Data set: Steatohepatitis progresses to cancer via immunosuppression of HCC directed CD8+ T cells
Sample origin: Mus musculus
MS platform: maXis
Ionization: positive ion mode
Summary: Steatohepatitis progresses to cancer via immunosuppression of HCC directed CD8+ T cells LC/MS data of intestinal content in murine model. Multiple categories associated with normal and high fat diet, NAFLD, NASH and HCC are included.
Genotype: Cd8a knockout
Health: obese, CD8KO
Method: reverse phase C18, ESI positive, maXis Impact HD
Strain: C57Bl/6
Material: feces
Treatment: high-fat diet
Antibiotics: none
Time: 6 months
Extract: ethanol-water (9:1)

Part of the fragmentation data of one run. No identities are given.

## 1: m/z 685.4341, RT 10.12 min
      M/Z  Relative
-------------------
  137.069         7
  184.070         7
  296.238         5
  366.205         6
  389.278         5
  535.307         6
  604.463         5
  612.350         5
  683.554         7
  685.440       100

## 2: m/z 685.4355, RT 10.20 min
      M/Z  Relative
-------------------
  120.083         3
  132.046         3
  184.073         5
  285.060         3
  316.267         4
  348.310         3
  613.663         5
  665.471         5
  683.552         9
  685.435       100

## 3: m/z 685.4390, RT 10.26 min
      M/Z  Relative
-------------------
  247.833         3
  303.869         3
  313.272         6
  331.283         4
  375.094         5
  478.332         4
  534.866         3
  618.132         4
  683.545         3
  685.437       100

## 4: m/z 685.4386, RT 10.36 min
      M/Z  Relative
-------------------
  299.167         2
  313.264         3
  365.311         3
  366.311         3
  453.190         2
  556.914         2
  664.456         2
  665.468         5
  679.668         3
  685.440       100

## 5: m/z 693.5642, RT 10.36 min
      M/Z  Relative
-------------------
  184.076         9
  313.273         6
  343.195         6
  412.766         7
  478.335        10
  581.238        12
  637.309        22
  659.298        13
  691.454         6
  693.564       100

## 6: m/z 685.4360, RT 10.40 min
      M/Z  Relative
-------------------
  215.147         4
  256.159         3
  381.269         3
  415.179         2
  426.067         2
  495.279         2
  497.309         2
  613.694         2
  677.304         2
  685.437       100

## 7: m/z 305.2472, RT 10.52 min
      M/Z  Relative
-------------------
  212.235         8
  263.100         5
  267.207         4
  303.306         4
  305.245       100

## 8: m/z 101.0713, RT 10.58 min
      M/Z  Relative
-------------------
  100.054         9
  100.076       100
  101.074        65
  101.103         9

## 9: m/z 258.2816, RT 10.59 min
      M/Z  Relative
-------------------
   83.080         5
  112.991         7
  163.134         5
  175.128         5
  199.141         5
  217.158        12
  230.105         5
  240.278         5
  256.258         7
  258.282       100

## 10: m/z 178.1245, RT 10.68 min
      M/Z  Relative
-------------------
  107.058        11
  120.052        12
  178.127       100

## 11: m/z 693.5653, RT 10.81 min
      M/Z  Relative
-------------------
  166.136         5
  184.075        16
  299.264         6
  486.277         4
  690.541         5
  691.458         6
  691.539         8
  691.589         4
  691.800         5
  693.564       100

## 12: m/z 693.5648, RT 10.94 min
      M/Z  Relative
-------------------
  106.060         4
  184.075         8
  379.301         4
  507.747         4
  663.451         5
  690.548         7
  691.475         5
  691.557         9
  691.786         5
  693.563       100

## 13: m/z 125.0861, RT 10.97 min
      M/Z  Relative
-------------------
   83.055        75
  108.045       100
  118.971        69

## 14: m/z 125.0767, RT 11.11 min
      M/Z  Relative
-------------------
  107.064        13
  125.073       100

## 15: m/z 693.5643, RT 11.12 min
      M/Z  Relative
-------------------
  184.079         8
  299.262         4
  353.260         7
  363.284         3
  379.283         4
  436.270         4
  523.465         3
  690.570         4
  691.586         7
  693.564       100

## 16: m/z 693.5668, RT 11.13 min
      M/Z  Relative
-------------------
  184.075         7
  235.172         5
  350.183         3
  530.532         4
  551.325         3
  689.563         6
  690.547         7
  690.591         6
  691.563        10
  693.567       100

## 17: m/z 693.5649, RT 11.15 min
      M/Z  Relative
-------------------
   86.098         3
  209.118         2
  296.309         3
  313.274         2
  462.325         2
  551.489         2
  690.565         2
  690.763         3
  691.571         5
  693.570       100

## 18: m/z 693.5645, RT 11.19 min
      M/Z  Relative
-------------------
  168.795         3
  233.176         3
  273.196         3
  302.213         4
  354.267         3
  690.775         6
  691.457         6
  691.535         3
  691.577         5
  693.564       100

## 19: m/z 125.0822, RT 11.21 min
      M/Z  Relative
-------------------
   98.059       100

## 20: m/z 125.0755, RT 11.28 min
      M/Z  Relative
-------------------
   79.036        53
   84.079        53
  107.065        78
  108.038       100
  116.973        50

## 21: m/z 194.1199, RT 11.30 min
      M/Z  Relative
-------------------
  107.044         4
  135.046         7
  150.966        13
  194.123       100

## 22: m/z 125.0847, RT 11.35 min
      M/Z  Relative
-------------------
   80.046        11
   84.055        14
  107.056        10
  115.965        30
  116.976         8
  125.082       100

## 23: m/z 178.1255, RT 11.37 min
      M/Z  Relative
-------------------
  119.049        14
  121.107         5
  135.071         4
  135.097         9
  178.125       100

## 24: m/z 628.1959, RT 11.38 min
      M/Z  Relative
-------------------
  223.065        25
  225.045        52
  267.001        17
  285.012        61
  297.085        22
  299.063        28
  355.074        50
  371.102       100
  372.101        25
  445.121        32

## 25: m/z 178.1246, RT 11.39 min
      M/Z  Relative
-------------------
   91.055         6
   92.057         7
  119.051        19
  137.073         3
  178.126       100

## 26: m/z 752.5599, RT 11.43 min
      M/Z  Relative
-------------------
  125.000         6
  146.983         6
  184.076       100
  361.283         7
  697.473         3
  752.562        10

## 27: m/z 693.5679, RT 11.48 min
      M/Z  Relative
-------------------
  184.076        14
  273.159         5
  353.276         5
  534.042         4
  551.514         4
  690.520         6
  690.570         7
  690.812         9
  691.588         5
  693.566       100

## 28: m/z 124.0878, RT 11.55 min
      M/Z  Relative
-------------------
   80.048         1
  124.088       100

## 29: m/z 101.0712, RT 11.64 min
      M/Z  Relative
-------------------
   82.064         7
  101.072       100

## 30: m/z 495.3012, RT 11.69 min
      M/Z  Relative
-------------------
  103.051         1
  119.084         1
  252.979         1
  257.103         1
  300.313         1
  325.988         1
  363.197         2
  417.183         1
  493.560         2
  495.301       100
